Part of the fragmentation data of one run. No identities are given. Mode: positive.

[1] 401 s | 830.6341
772.579 / 100; 830.630 / 19; 184.073 / 14

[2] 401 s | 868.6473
810.594 / 100; 868.645 / 19; 184.073 / 11

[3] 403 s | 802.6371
744.580 / 100; 184.073 / 21; 760.574 / 16

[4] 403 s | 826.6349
768.583 / 100; 826.629 / 23; 184.074 / 15

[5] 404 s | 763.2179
184.074 / 100; 185.076 / 37; 186.078 / 24

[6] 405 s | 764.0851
184.073 / 100; 185.077 / 42; 186.078 / 33; 579.530 / 12; 187.081 / 5; 125.001 / 4

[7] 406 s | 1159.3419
1159.339 / 100; 761.580 / 56; 760.579 / 46; 762.586 / 35; 763.586 / 13; 184.073 / 6; 834.589 / 3; 779.550 / 3; 798.594 / 3

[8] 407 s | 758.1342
184.073 / 100; 185.076 / 4

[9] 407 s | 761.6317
184.073 / 100; 185.075 / 40; 759.145 / 19; 125.000 / 10; 184.963 / 7; 497.340 / 5; 86.098 / 4

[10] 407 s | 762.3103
184.073 / 100; 185.076 / 44; 186.077 / 18; 760.140 / 8; 125.000 / 5

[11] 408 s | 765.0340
184.073 / 100; 579.527 / 66; 185.076 / 53; 186.077 / 46; 580.533 / 43; 762.586 / 14; 187.080 / 11; 761.593 / 9; 760.591 / 7; 124.999 / 6; 762.619 / 4; 746.614 / 4

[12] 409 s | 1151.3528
782.560 / 100; 760.579 / 84; 1151.353 / 30; 761.573 / 15; 783.558 / 13; 184.073 / 9; 723.483 / 8

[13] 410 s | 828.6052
828.605 / 100; 770.599 / 33; 184.074 / 18

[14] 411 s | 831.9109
811.597 / 100; 810.594 / 99; 184.073 / 65; 773.588 / 19; 649.508 / 14; 812.600 / 14; 773.509 / 12; 772.562 / 7; 185.076 / 6; 648.568 / 5

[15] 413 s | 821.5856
184.073 / 100; 810.584 / 59; 185.076 / 12; 773.499 / 11; 811.592 / 9; 649.522 / 5; 813.607 / 5; 812.595 / 4

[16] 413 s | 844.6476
786.594 / 100; 844.643 / 17; 184.073 / 13

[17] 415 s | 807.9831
787.600 / 100; 786.596 / 86; 184.074 / 33; 788.601 / 28; 749.505 / 7; 625.515 / 6

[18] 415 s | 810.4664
184.073 / 100; 807.999 / 23; 125.001 / 10; 524.368 / 8; 184.963 / 8; 185.071 / 5; 184.851 / 4; 86.098 / 4

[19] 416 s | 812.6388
184.074 / 100; 185.077 / 40; 186.078 / 16; 809.996 / 11; 125.000 / 5

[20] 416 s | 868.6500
810.596 / 100; 868.644 / 19; 184.074 / 11

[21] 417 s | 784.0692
184.074 / 100; 185.076 / 6

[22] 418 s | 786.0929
184.074 / 100; 784.076 / 19; 125.001 / 10; 184.964 / 8; 524.369 / 7

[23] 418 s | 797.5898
184.074 / 100; 786.594 / 97; 749.500 / 16; 787.596 / 13; 185.076 / 13; 625.508 / 12

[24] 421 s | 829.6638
829.671 / 100; 184.073 / 24; 771.609 / 23; 465.342 / 2; 811.669 / 1

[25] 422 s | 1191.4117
786.593 / 100; 808.572 / 59; 787.596 / 59; 809.581 / 51; 810.590 / 37; 788.601 / 18; 184.073 / 10; 774.586 / 8; 811.590 / 5

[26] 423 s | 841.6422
783.581 / 100; 184.072 / 17; 782.530 / 10; 658.525 / 4; 838.931 / 4

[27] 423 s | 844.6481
786.593 / 100; 844.645 / 16; 184.074 / 12

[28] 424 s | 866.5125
808.596 / 100; 806.495 / 91; 763.454 / 37; 184.072 / 11

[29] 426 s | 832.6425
774.596 / 100; 184.073 / 16; 773.501 / 11; 649.511 / 10

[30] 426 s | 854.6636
796.617 / 100; 854.664 / 20; 184.073 / 12

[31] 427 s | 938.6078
744.581 / 100; 938.609 / 34; 184.072 / 11

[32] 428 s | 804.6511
746.600 / 100; 804.644 / 18; 184.074 / 14

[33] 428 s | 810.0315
184.074 / 100; 626.520 / 4

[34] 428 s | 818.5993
818.600 / 100; 760.578 / 29; 184.073 / 15; 759.523 / 7; 812.604 / 4; 633.578 / 3

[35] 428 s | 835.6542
776.522 / 100; 652.530 / 76; 184.073 / 18; 630.550 / 14; 651.528 / 13; 775.515 / 10; 812.608 / 7; 146.982 / 7; 832.907 / 6

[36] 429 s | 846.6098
788.601 / 100; 184.073 / 31; 787.598 / 12; 834.582 / 5

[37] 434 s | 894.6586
836.609 / 100; 894.653 / 20; 184.074 / 8

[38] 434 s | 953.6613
759.631 / 100; 953.654 / 23; 184.073 / 17

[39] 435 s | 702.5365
702.538 / 100; 339.287 / 40; 364.261 / 20; 561.520 / 16; 313.272 / 5; 311.256 / 4; 390.280 / 4; 392.291 / 3; 462.298 / 3

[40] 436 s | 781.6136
781.614 / 100; 722.541 / 28; 598.549 / 16

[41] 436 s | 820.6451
762.595 / 100; 184.074 / 18

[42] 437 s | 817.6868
759.631 / 100; 184.074 / 26

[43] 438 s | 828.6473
770.596 / 100; 828.638 / 53; 184.073 / 15

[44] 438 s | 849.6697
791.618 / 100; 790.614 / 15; 184.073 / 15; 790.532 / 4

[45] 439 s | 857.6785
799.625 / 100; 184.072 / 11; 798.611 / 7; 798.641 / 6

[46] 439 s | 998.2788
998.278 / 100; 371.099 / 20; 355.070 / 20; 429.085 / 14; 963.247 / 11; 445.119 / 10; 503.111 / 6; 341.023 / 6; 281.051 / 5; 519.134 / 4; 415.030 / 3; 223.064 / 2; 762.602 / 2; 503.084 / 2; 221.082 / 2; 762.565 / 2; 741.188 / 2; 266.995 / 1; 963.193 / 1; 579.515 / 1; 184.074 / 1; 299.060 / 1; 297.106 / 1; 628.612 / 1

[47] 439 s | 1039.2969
1039.301 / 100; 845.641 / 25; 59.064 / 11; 810.577 / 9; 184.076 / 4

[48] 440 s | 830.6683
772.613 / 100; 184.073 / 17

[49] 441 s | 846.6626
788.607 / 100; 846.656 / 18; 184.073 / 12

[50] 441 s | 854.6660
796.616 / 100; 854.664 / 14; 184.073 / 12

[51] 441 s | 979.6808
785.647 / 100; 979.678 / 19; 184.073 / 14

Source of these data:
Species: Homo sapiens
This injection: clinical group: healthy control; method: positive mode QTOF; material: fasted plasma
Project: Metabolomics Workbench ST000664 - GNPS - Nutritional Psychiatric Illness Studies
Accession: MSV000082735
